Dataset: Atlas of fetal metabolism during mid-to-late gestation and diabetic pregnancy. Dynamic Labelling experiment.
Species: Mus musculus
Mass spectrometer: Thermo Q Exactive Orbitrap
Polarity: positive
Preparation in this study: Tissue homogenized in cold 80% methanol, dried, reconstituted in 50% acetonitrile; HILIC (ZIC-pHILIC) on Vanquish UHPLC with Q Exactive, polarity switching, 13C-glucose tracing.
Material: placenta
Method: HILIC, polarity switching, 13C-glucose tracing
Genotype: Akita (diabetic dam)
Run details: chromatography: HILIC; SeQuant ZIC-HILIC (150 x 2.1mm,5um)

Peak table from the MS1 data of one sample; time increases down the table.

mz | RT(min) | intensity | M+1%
192.086 | 4.17 | 1.4e4 | -
202.991 | 4.17 | 1.4e4 | -
192.024 | 4.17 | 1.3e4 | -
240.108 | 4.17 | 1.0e4 | -
230.247 | 4.17 | 9.1e3 | -
81.017 | 4.17 | 8.4e3 | -
196.096 | 4.17 | 8.4e3 | -
246.132 | 4.17 | 7.7e3 | -
169.085 | 4.17 | 7.5e3 | -
201.086 | 4.17 | 6.5e3 | -
100.039 | 4.17 | 6.3e3 | -
119.033 | 4.17 | 5.9e3 | -
268.139 | 4.22 | 6.6e4 | -
206.039 | 4.22 | 5.4e4 | -
184.057 | 4.22 | 5.3e4 | -
144.065 | 4.22 | 4.6e4 | -
189.086 | 4.22 | 4.0e4 | -
231.073 | 4.22 | 3.3e4 | -
94.065 | 4.22 | 2.9e4 | -
280.138 | 4.22 | 2.8e4 | -
212.105 | 4.22 | 2.7e4 | -
168.068 | 4.22 | 2.5e4 | -
171.076 | 4.22 | 1.9e4 | -
222.013 | 4.22 | 1.8e4 | -
120.044 | 4.22 | 1.7e4 | -
166.047 | 4.22 | 1.6e4 | -
221.091 | 4.22 | 1.5e4 | -
302.304 | 4.22 | 1.2e4 | -
211.068 | 4.22 | 1.2e4 | -
292.034 | 4.22 | 1.2e4 | -
227.113 | 4.22 | 1.2e4 | -
187.126 | 4.22 | 1.1e4 | -
208.060 | 4.22 | 1.1e4 | -
288.143 | 4.22 | 9.7e3 | -
175.998 | 4.22 | 9.7e3 | -
210.112 | 4.22 | 8.7e3 | -
221.112 | 4.22 | 7.7e3 | -
262.128 | 4.22 | 7.6e3 | -
370.232 | 4.22 | 6.9e3 | -
188.128 | 4.22 | 6.8e3 | -
136.075 | 4.28 | 5.7e4 | -
146.059 | 4.28 | 3.3e4 | -
213.122 | 4.28 | 3.0e4 | -
112.109 | 4.28 | 2.8e4 | -
300.288 | 4.28 | 2.7e4 | -
163.073 | 4.28 | 1.7e4 | -
163.086 | 4.28 | 1.5e4 | -
150.026 | 4.28 | 1.3e4 | -
86.909 | 4.28 | 1.2e4 | -
277.198 | 4.28 | 1.1e4 | -
150.055 | 4.28 | 1.0e4 | -
76.076 | 4.33 | 7.0e4 | -
216.057 | 4.33 | 2.8e4 | -
174.112 | 4.33 | 2.3e4 | -
129.066 | 4.33 | 2.0e4 | -
192.039 | 4.33 | 2.0e4 | -
147.076 | 4.33 | 1.5e4 | -
329.141 | 4.33 | 1.3e4 | -
244.111 | 4.33 | 8.6e3 | -
145.099 | 4.39 | 6.1e4 | -
217.067 | 4.39 | 4.6e4 | -
257.097 | 4.39 | 1.1e4 | -
84.080 | 4.44 | 2.3e4 | -
187.036 | 4.44 | 2.2e4 | -
146.925 | 4.44 | 1.3e4 | -
102.055 | 4.50 | 4.5e4 | -
204.153 | 4.50 | 4.4e4 | -
157.060 | 4.50 | 3.3e4 | -
421.172 | 4.50 | 2.9e4 | -
152.070 | 4.50 | 2.2e4 | -
162.112 | 4.50 | 1.8e4 | -
329.024 | 4.65 | 5.5e4 | -
204.090 | 4.65 | 4.2e4 | -
118.063 | 4.70 | 7.4e4 | -
112.114 | 4.86 | 6.5e4 | -
241.154 | 5.05 | 5.5e4 | -
338.340 | 5.05 | 3.8e4 | -
186.112 | 5.11 | 5.6e4 | -
245.185 | 5.11 | 5.5e4 | -
158.117 | 5.16 | 6.4e4 | -
162.112 | 5.16 | 6.4e4 | 8
239.138 | 5.16 | 6.2e4 | -
275.159 | 5.16 | 5.1e4 | -
204.086 | 5.16 | 4.3e4 | -
123.055 | 5.16 | 1.9e4 | -
155.042 | 5.16 | 1.9e4 | -
190.049 | 5.16 | 1.9e4 | -
126.102 | 5.16 | 1.9e4 | -
178.086 | 5.16 | 1.7e4 | -
243.108 | 5.16 | 1.7e4 | -
120.081 | 5.16 | 1.6e4 | -
313.174 | 5.16 | 1.5e4 | -
280.262 | 5.16 | 1.5e4 | -
193.133 | 5.16 | 1.3e4 | -
228.195 | 5.16 | 1.2e4 | -
112.117 | 5.16 | 1.2e4 | -
202.107 | 5.16 | 1.1e4 | -
150.058 | 5.16 | 1.1e4 | -
145.105 | 5.16 | 1.1e4 | -
222.096 | 5.16 | 9.1e3 | -
